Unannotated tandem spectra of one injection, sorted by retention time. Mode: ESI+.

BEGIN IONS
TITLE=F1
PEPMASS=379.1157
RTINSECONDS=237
379.114 100
377.233 20
377.276 7
360.182 5
107.062 5
155.106 4
293.110 4
273.151 3
149.014 3
312.115 3
125.058 3
170.098 3
169.008 3
377.185 3
END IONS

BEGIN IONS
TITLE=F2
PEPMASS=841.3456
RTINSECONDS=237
841.346 100
781.329 19
721.296 9
782.332 5
481.221 4
601.256 3
339.197 3
783.339 3
839.421 3
279.176 2
661.285 2
837.376 2
839.338 2
823.302 2
END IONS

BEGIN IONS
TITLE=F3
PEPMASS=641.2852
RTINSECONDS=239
641.281 100
639.339 21
453.182 21
227.127 15
245.068 14
471.184 13
333.202 12
472.189 10
161.094 9
227.056 9
454.198 9
223.103 8
591.360 8
455.184 7
END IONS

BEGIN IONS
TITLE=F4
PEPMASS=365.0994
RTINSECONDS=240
365.103 100
363.206 29
180.986 15
223.061 13
162.974 12
255.065 9
363.256 9
303.182 8
214.052 7
265.151 7
310.117 7
135.985 6
212.097 6
291.151 6
END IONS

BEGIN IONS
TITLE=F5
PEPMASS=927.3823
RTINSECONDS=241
927.380 100
867.361 23
807.333 8
868.360 6
268.264 6
437.189 4
561.343 4
808.353 3
747.307 2
687.271 2
687.311 2
371.318 2
809.345 2
924.444 2
END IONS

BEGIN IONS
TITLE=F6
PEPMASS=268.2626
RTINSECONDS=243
268.264 100
95.046 10
251.206 9
249.183 7
125.097 6
260.145 6
113.054 6
153.090 5
251.171 5
200.091 5
167.106 5
202.078 5
81.062 5
205.103 5
END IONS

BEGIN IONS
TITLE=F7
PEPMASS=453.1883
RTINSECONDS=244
453.192 100
451.289 15
296.099 11
450.272 11
273.162 11
149.053 9
451.213 9
451.163 8
380.217 8
450.307 8
222.115 7
267.054 7
123.115 7
210.115 7
END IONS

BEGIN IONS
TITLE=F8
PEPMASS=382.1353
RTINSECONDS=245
382.136 100
338.302 22
189.113 16
373.187 11
380.239 11
317.158 10
285.080 9
303.150 9
259.104 8
135.081 8
335.152 8
149.052 8
139.120 8
268.216 8
END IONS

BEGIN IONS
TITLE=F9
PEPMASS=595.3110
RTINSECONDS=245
595.311 100
593.329 27
593.367 17
335.222 7
337.107 7
365.139 6
592.317 6
407.200 6
593.215 6
592.407 6
259.085 5
575.287 4
214.018 4
407.055 4
END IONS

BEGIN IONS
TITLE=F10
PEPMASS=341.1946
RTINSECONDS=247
341.192 100
163.071 41
339.246 25
105.029 21
339.113 20
323.219 11
186.039 11
163.116 11
158.041 8
99.075 8
325.247 8
263.169 8
289.229 8
232.202 7
END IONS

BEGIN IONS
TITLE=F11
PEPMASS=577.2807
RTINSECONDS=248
311.127 100
337.105 59
261.106 20
312.132 16
575.333 14
575.284 12
375.230 11
313.129 10
237.150 9
165.086 9
575.402 9
517.337 8
143.107 8
153.087 8
END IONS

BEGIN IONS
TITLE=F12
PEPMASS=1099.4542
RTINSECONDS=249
1099.454 100
1039.436 11
1040.442 6
599.260 4
920.392 4
181.099 3
979.421 3
739.314 2
1095.512 2
681.326 2
231.126 2
740.328 2
519.282 2
795.348 2
END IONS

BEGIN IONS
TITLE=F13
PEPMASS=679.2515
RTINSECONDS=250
365.139 100
337.106 49
365.228 25
635.199 18
366.138 18
366.238 10
338.107 9
149.057 8
363.176 6
363.211 5
363.124 5
677.396 5
263.237 5
636.197 5
END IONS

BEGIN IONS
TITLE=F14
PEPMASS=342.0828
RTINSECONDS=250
149.057 100
105.030 87
283.027 80
342.081 19
239.000 15
285.027 14
150.060 13
284.030 13
163.073 10
265.015 9
212.985 9
340.113 8
267.017 8
281.030 7
END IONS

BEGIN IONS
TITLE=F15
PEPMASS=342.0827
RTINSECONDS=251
149.057 100
283.027 92
105.029 63
239.000 23
342.082 16
285.028 15
265.015 13
163.071 12
284.027 12
150.061 9
340.115 8
267.017 6
212.984 6
220.987 6
END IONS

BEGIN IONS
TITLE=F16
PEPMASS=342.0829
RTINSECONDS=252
149.057 100
105.029 87
283.026 53
163.073 36
265.011 20
284.033 17
238.998 16
342.083 15
150.057 11
212.981 10
285.028 10
340.117 10
225.001 6
257.012 5
END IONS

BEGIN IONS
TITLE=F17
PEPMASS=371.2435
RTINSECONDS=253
371.244 100
189.110 16
125.094 10
171.101 8
127.110 7
369.388 7
369.260 7
149.063 7
143.108 5
341.161 5
195.053 4
227.125 4
209.113 4
189.063 4
END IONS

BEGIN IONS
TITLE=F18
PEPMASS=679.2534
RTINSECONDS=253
365.136 100
337.105 70
366.142 30
338.106 11
677.448 7
365.245 6
677.354 5
363.121 5
367.138 5
676.389 3
363.214 3
245.219 3
339.088 3
364.132 2
END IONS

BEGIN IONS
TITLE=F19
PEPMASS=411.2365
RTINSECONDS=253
411.237 100
283.125 9
380.209 9
395.309 9
409.246 8
409.229 7
175.113 6
243.136 6
270.117 6
391.257 6
143.982 6
185.063 6
115.072 5
389.194 5
END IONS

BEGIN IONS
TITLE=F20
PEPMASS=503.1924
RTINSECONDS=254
149.057 100
193.085 18
337.130 11
150.062 11
293.103 11
501.282 6
105.028 5
501.321 5
194.089 5
99.037 3
233.080 3
151.064 3
334.097 3
163.072 2
END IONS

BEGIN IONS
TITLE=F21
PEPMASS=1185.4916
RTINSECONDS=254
1185.493 100
1065.459 5
1125.488 4
1126.484 3
1125.454 2
1066.460 2
1127.469 2
945.398 2
1005.411 2
563.298 2
826.357 1
946.394 1
1007.439 1
564.311 1
END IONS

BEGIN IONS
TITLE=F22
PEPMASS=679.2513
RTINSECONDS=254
365.136 100
337.106 72
366.140 31
338.106 13
677.432 11
365.233 7
367.145 7
366.239 5
363.123 5
677.306 4
411.223 4
163.072 3
676.417 3
307.192 3
END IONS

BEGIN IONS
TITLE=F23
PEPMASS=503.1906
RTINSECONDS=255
149.057 100
337.127 18
501.323 18
193.082 16
150.060 13
293.099 11
105.030 7
501.273 6
194.089 5
349.139 5
125.093 5
501.235 5
348.177 4
233.081 4
END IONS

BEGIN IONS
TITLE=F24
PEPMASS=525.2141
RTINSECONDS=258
525.211 100
305.099 9
237.145 6
523.285 6
261.105 6
508.307 5
409.134 5
523.186 5
489.358 4
163.108 4
107.082 4
295.194 4
319.224 4
149.056 3
END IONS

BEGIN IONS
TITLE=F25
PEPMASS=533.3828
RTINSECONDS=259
533.383 100
531.368 54
531.300 11
251.126 7
531.261 5
125.093 5
518.334 4
325.166 4
436.325 4
133.084 4
267.157 4
499.309 3
167.102 3
530.352 3
END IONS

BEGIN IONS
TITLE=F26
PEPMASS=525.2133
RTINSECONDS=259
525.210 100
305.099 15
523.331 10
85.061 6
523.280 6
147.042 6
409.127 6
523.149 5
507.372 5
135.112 5
490.362 5
403.164 4
522.256 4
209.077 4
END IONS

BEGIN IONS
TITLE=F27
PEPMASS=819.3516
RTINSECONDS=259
819.354 100
817.409 28
699.301 22
817.459 19
760.308 15
759.332 14
199.130 12
282.276 11
816.511 11
503.289 11
251.102 10
461.292 10
761.331 10
289.180 10
END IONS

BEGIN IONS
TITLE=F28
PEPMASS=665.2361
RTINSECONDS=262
351.120 100
337.104 72
352.125 22
338.111 15
663.406 3
339.108 3
349.235 2
353.128 2
661.422 2
365.137 2
125.061 1
357.150 1
334.201 1
335.121 1
END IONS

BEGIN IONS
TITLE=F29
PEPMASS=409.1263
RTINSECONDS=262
409.124 100
407.144 15
407.245 14
169.123 9
304.151 9
207.079 8
339.875 8
189.124 7
207.104 7
316.193 7
326.821 7
181.088 7
407.215 7
109.098 6
END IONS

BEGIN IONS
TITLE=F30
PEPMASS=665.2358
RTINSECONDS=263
351.121 100
337.103 75
352.122 23
663.424 22
355.151 21
338.107 13
663.344 7
663.248 7
337.234 5
349.141 5
146.086 4
350.237 4
662.378 4
220.196 4
END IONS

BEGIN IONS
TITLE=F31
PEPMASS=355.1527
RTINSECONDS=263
355.153 100
154.124 9
353.127 9
139.075 8
353.214 8
154.934 7
207.146 7
283.030 7
127.107 7
307.222 7
261.221 7
336.207 7
353.181 7
175.116 6
END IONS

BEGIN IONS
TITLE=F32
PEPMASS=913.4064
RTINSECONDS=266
913.404 100
415.213 18
266.155 14
313.179 12
911.520 10
667.315 9
533.873 8
587.343 8
227.183 8
373.206 8
355.188 8
415.365 8
910.482 8
293.203 8
END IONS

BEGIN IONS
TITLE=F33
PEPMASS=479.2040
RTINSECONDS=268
479.205 100
477.273 9
333.205 7
477.199 7
477.311 6
293.164 6
435.173 6
339.316 5
361.155 5
308.297 5
320.076 5
425.308 5
222.160 5
287.290 5
END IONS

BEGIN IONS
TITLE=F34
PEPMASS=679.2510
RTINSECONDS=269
337.105 100
365.136 70
338.108 21
366.141 16
339.112 3
676.391 3
677.409 2
367.141 2
676.895 2
335.216 1
END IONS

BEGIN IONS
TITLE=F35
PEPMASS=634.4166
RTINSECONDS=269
365.137 100
454.361 43
632.378 21
366.138 18
154.083 17
455.359 11
436.350 10
631.338 8
163.072 8
472.371 7
131.076 6
320.181 6
631.390 6
89.055 5
END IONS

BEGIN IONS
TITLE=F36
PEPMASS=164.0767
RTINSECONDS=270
105.030 100
164.076 36
106.033 6
101.018 6
END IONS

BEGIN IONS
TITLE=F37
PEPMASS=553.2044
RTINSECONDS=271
553.203 100
149.057 20
551.295 7
333.096 6
551.361 5
193.085 4
163.074 4
261.110 4
293.213 4
550.383 4
551.646 3
431.171 3
550.311 3
151.110 3
END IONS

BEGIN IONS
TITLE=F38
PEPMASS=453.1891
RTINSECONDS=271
453.190 100
451.261 5
163.130 4
177.089 3
217.108 3
331.197 3
437.341 3
155.098 2
451.126 2
127.109 2
317.196 2
347.187 2
432.341 2
291.200 2
END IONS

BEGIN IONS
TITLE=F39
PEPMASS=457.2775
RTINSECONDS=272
457.276 100
454.185 6
189.799 4
455.195 4
455.356 3
455.305 3
233.074 3
399.175 3
343.175 2
397.294 2
261.184 2
437.360 2
441.276 2
120.079 2
END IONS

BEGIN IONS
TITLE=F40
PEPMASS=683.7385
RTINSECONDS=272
683.734 100
366.143 22
365.135 16
338.108 13
681.746 13
337.107 11
682.084 10
89.055 9
681.396 7
680.470 6
133.083 6
177.111 5
367.142 4
681.362 4
END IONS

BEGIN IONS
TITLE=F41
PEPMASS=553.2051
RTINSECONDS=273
553.205 100
551.325 15
551.656 10
431.165 5
333.097 4
388.306 4
188.101 3
177.114 3
149.059 2
550.629 2
432.168 2
227.124 2
389.315 2
550.361 2
END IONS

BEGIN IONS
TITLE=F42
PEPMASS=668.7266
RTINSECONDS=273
668.724 100
667.068 18
133.082 9
666.719 8
365.132 8
177.111 8
210.116 7
89.054 6
166.089 6
291.234 5
451.229 5
407.200 4
175.095 4
90.058 4
END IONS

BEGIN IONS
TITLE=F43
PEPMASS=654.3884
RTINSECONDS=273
654.384 100
652.385 17
652.730 14
89.055 10
365.135 10
652.041 8
177.114 6
133.083 5
232.128 4
407.207 3
166.089 3
188.100 3
353.179 3
144.076 3
END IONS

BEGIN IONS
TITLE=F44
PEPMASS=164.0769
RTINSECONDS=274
105.029 100
164.077 31
106.033 10
END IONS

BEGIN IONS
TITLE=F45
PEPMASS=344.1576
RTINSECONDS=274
163.073 100
105.029 12
164.077 10
106.033 1
END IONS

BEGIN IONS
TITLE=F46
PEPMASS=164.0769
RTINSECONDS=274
105.029 100
164.077 27
106.032 9
END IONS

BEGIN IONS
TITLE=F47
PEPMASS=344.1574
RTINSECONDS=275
163.073 100
105.029 13
164.077 10
106.033 1
END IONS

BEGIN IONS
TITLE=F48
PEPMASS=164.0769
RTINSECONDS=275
105.030 100
164.077 35
106.033 13
77.034 1
91.049 1
END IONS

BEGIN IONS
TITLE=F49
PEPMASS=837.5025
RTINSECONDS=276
837.500 100
835.523 14
835.017 14
133.083 6
177.110 4
834.497 4
247.207 3
89.055 2
221.139 2
291.232 2
166.088 2
265.167 2
199.125 2
421.222 2
END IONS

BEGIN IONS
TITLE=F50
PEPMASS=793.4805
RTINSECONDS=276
793.474 100
790.994 13
791.496 12
133.082 6
177.109 6
790.461 5
291.232 4
373.202 3
221.137 3
89.055 3
243.149 2
453.162 2
166.087 2
265.163 2
END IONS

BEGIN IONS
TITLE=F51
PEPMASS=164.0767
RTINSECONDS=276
105.029 100
164.077 38
106.033 9
END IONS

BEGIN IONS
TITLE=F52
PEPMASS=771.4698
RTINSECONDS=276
771.461 100
769.480 16
768.979 15
133.083 10
177.110 7
768.450 6
291.232 5
89.055 4
221.137 4
199.123 3
265.164 3
243.151 2
124.078 2
131.064 2
END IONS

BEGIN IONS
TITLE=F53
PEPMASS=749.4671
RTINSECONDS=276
746.970 100
747.467 95
177.109 65
133.083 54
221.139 35
291.231 35
746.437 33
89.054 32
247.205 20
199.123 19
243.153 18
87.039 17
265.165 15
309.192 14
END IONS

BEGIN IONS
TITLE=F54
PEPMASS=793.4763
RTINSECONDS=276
793.473 100
790.992 17
791.495 14
177.111 8
133.083 8
790.466 6
221.138 4
291.229 4
89.055 3
166.088 3
175.097 3
365.132 2
131.065 2
373.205 2
END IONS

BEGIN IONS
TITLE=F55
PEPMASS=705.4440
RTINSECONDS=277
365.137 100
366.140 19
702.942 2
367.143 1
133.083 1
703.447 1
177.111 1
163.074 1
END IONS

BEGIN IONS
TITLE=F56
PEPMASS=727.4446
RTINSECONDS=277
727.435 100
724.956 13
725.460 11
133.084 9
89.055 6
177.111 6
221.137 5
291.232 4
724.424 4
243.151 3
247.206 3
265.163 2
87.040 2
199.125 2
END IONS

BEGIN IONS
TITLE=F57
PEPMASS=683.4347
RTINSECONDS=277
133.083 100
177.109 72
680.928 59
89.055 49
681.430 46
221.139 44
291.232 37
155.097 31
365.135 30
243.151 24
366.140 23
265.165 21
247.206 20
199.125 20
END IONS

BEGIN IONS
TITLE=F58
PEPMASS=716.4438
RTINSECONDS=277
133.083 100
177.110 63
713.407 55
166.089 46
291.230 44
232.130 43
89.055 40
144.074 37
716.441 34
254.143 30
188.102 28
451.232 26
713.909 24
333.214 24
END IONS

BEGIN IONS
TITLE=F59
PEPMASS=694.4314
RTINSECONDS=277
133.083 100
291.231 78
89.055 74
210.117 66
166.088 65
232.129 57
177.111 57
247.206 51
694.430 50
691.895 46
254.142 42
691.396 42
221.139 40
144.075 39
END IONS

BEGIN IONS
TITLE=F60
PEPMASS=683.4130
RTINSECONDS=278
683.408 100
680.930 12
681.432 9
133.083 5
177.111 5
221.137 3
89.055 3
199.125 3
243.151 2
265.164 2
291.231 2
680.397 2
672.417 2
365.135 2
END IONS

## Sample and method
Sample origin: Homo sapiens
Mass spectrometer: maXis
Clinical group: healthy
Material: skin
Dataset: DrugMetabolism
